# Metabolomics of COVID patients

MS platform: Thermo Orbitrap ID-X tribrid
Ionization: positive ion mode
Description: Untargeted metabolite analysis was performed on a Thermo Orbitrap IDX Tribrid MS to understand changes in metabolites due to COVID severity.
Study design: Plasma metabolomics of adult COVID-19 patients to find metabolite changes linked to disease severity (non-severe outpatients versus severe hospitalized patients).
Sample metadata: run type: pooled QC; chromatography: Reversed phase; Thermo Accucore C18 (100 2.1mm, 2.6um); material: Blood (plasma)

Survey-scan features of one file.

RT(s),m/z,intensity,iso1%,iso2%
122,196.0717,2.8e5,-,-
122,231.1453,2.7e5,-,-
122,173.1285,1.7e5,-,-
122,250.1116,1.7e5,-,-
123,154.0475,3.9e5,-,-
123,302.0197,3.0e5,-,-
123,201.1234,1.5e5,-,-
123,215.1391,6.3e5,12,-
123,317.0561,3.4e5,-,-
123,293.1140,1.7e5,-,-
124,123.0441,1.0e6,-,-
124,229.1184,1.7e5,-,-
125,237.0870,3.7e5,-,-
125,96.0446,2.0e5,-,-
125,262.0395,1.6e5,-,-
125,186.1125,3.5e5,-,-
126,204.1231,5.6e5,-,-
126,204.1343,2.8e5,-,-
126,159.1493,1.9e5,-,-
126,233.1497,1.8e5,-,-
126,293.0888,8.4e5,-,-
126,118.1228,3.7e5,-,-
126,235.0853,3.7e5,-,-
126,136.0721,3.0e5,-,-
126,182.0960,1.7e5,-,-
126,528.0869,1.7e5,-,-
127,160.1333,1.9e5,-,-
127,176.0377,2.7e5,-,-
127,235.1014,2.2e5,-,-
128,183.0783,8.5e5,-,-
128,527.0832,5.7e5,-,-
128,107.0493,5.5e5,-,-
128,262.1286,4.2e5,-,-
128,103.0544,3.3e5,-,-
128,204.0632,2.8e5,-,-
128,137.0728,2.5e5,-,-
128,143.0340,1.9e5,-,-
128,173.5356,1.7e5,-,-
128,363.1550,1.7e5,-,-
128,109.0650,1.6e5,-,-
128,121.0649,9.2e5,-,-
128,469.0778,2.3e5,-,-
128,118.0653,2.1e5,-,-
128,192.0690,1.8e5,-,-
129,100.0759,4.8e5,-,-
129,137.0598,2.8e5,-,-
129,174.0582,1.9e5,-,-
130,127.0391,2.4e5,-,-
131,102.0551,1.1e6,-,-
131,219.1340,4.9e5,-,-
131,164.0741,1.3e6,7,-
131,119.0163,3.4e5,-,-
131,133.0331,2.7e5,-,-
131,202.1074,1.9e5,-,-
132,116.9860,2.7e5,-,-
132,111.9717,2.0e5,-,-
132,192.9999,1.7e5,-,-
132,98.9844,1.5e6,-,-
132,247.0490,6.6e5,-,-
132,235.0854,3.5e5,-,-
132,133.0334,2.9e5,-,-
132,240.9785,2.2e5,-,-
132,306.1550,1.6e5,-,-
133,102.0551,1.2e6,-,-
133,206.9799,5.8e5,-,-
133,176.0517,3.3e5,-,-
133,288.1192,2.8e5,-,-
133,265.0218,2.5e5,-,-
133,265.0595,2.4e5,-,-
133,127.0389,2.3e5,-,-
133,208.0638,1.6e5,-,-
133,285.0765,1.5e5,-,-
134,160.0605,1.2e6,8,-
134,177.1022,1.0e6,-,-
134,207.0176,6.3e5,-,-
134,215.0163,3.8e5,-,-
134,230.1864,3.3e5,-,-
134,203.9826,2.2e5,-,-
134,261.1446,1.6e5,-,-
134,351.0961,1.6e5,-,-
134,245.0768,1.0e6,13,-
134,194.0391,1.8e5,-,-
135,233.1245,1.5e6,9,-
135,79.0214,1.3e6,-,-
135,293.1066,6.9e5,-,-
135,267.0589,5.3e5,-,-
135,243.0547,5.0e5,-,-
135,220.1293,3.9e5,-,-
135,74.0603,3.1e5,-,-
135,159.1128,1.7e5,-,-
135,263.1239,1.6e5,-,-
135,175.0900,3.0e5,-,-
135,329.0294,2.9e5,-,-
135,208.9752,2.5e5,-,-
136,294.0958,5.8e5,-,-
136,337.0147,3.1e5,-,-
136,142.0863,3.0e5,-,-
136,84.0810,2.2e5,-,-
136,158.0812,1.9e5,-,-
136,344.1339,1.3e6,16,-
136,293.0886,1.0e6,-,-
136,235.0854,4.2e5,-,-
136,326.1235,3.0e5,-,-
136,233.1133,2.7e5,-,-
136,173.0921,1.9e5,-,-
137,371.0199,1.2e6,11,-
137,233.1497,3.5e5,-,-
138,98.9844,1.6e6,-,-
138,86.0603,1.1e6,6,-
138,144.1020,3.5e5,-,-
138,188.0554,3.3e5,-,-
138,259.0925,1.9e5,-,-
138,203.1391,1.7e5,-,-
139,185.0420,1.5e5,-,-
139,369.0246,1.5e5,-,-
139,322.0771,1.5e5,-,-
140,86.0966,1.8e6,-,-
140,102.9704,4.1e5,-,-
140,299.0366,3.6e5,-,-
140,127.0391,3.1e5,-,-
140,129.0659,1.9e6,6,-
140,98.9844,1.6e6,-,-
141,235.0978,6.6e5,-,-
141,235.1011,3.0e5,-,-
141,300.1555,2.3e5,-,-
141,245.1609,1.6e5,-,-
142,166.0261,1.1e6,-,-
142,214.1186,1.9e5,-,-
142,174.1237,1.6e5,-,-
142,166.0724,1.6e5,-,-
142,307.0833,7.4e5,-,-
142,188.1155,3.2e5,-,-
142,308.1171,1.6e5,-,-
143,102.0551,1.2e6,-,-
143,237.0869,4.1e5,-,-
143,111.0555,1.5e5,-,-
143,86.0966,1.5e6,-,-
143,186.1125,7.1e5,-,-
144,293.1073,6.7e5,-,-
144,316.0963,3.3e5,-,-
145,203.0816,1.5e6,10,-
145,100.1123,1.2e6,8,-
145,317.0561,4.5e5,-,-
145,175.0866,3.1e5,-,-
145,218.0482,1.6e5,-,-
145,83.0858,1.5e5,-,-
145,79.0214,1.1e6,-,-
145,194.1175,1.7e5,-,-
146,153.0407,1.7e6,-,-
146,72.0810,8.2e5,-,-
146,203.1391,1.9e5,-,-
146,86.0967,1.5e6,-,-
147,98.9844,1.5e6,-,-
147,144.9921,2.6e5,-,-
147,343.1070,1.6e5,-,-
148,293.1078,8.0e5,-,-
148,143.0816,6.6e5,-,-
148,112.0507,4.8e5,-,-
148,199.0462,4.8e5,-,-
148,172.1445,3.8e5,16,-
148,261.1445,2.8e5,-,-
148,189.1234,2.7e5,-,-
148,181.0356,2.4e5,-,-
148,190.0710,2.2e5,-,-
148,145.0318,3.6e5,-,-
148,144.0656,3.5e5,-,-
148,303.1123,2.7e5,-,-
148,258.1085,1.9e5,-,-
149,241.1547,2.1e6,-,-
149,102.0551,1.2e6,5,-
149,293.0887,7.8e5,-,-
149,235.0854,3.8e5,-,-
149,185.0921,3.0e5,-,-
149,86.0966,1.4e6,-,-
149,160.0605,1.2e6,-,-
149,174.9914,7.3e5,-,-
149,462.1757,6.4e5,29,-
149,174.1237,4.9e5,-,-
149,203.0928,2.9e5,-,-
149,349.0543,2.9e5,-,-
149,99.0079,1.9e5,-,-
150,307.1137,1.1e6,-,-
150,86.0602,1.1e6,-,-
150,242.0942,7.3e5,15,29
150,214.0897,3.0e5,-,-
150,344.3424,2.6e5,-,-
150,397.1061,2.2e5,-,-
150,222.0795,2.0e6,10,5
150,193.0680,6.0e5,15,-
150,170.0653,3.4e5,-,-
150,214.0823,3.1e5,-,-
150,242.1581,2.7e5,-,-
150,205.0529,2.5e5,-,-
150,385.1288,2.3e5,-,-
151,159.0764,5.8e5,9,-
151,277.1759,2.4e5,-,-
152,199.0826,1.7e5,-,-
152,162.0584,1.7e6,-,-
152,260.1493,7.3e5,15,-
152,199.1805,2.3e5,-,-
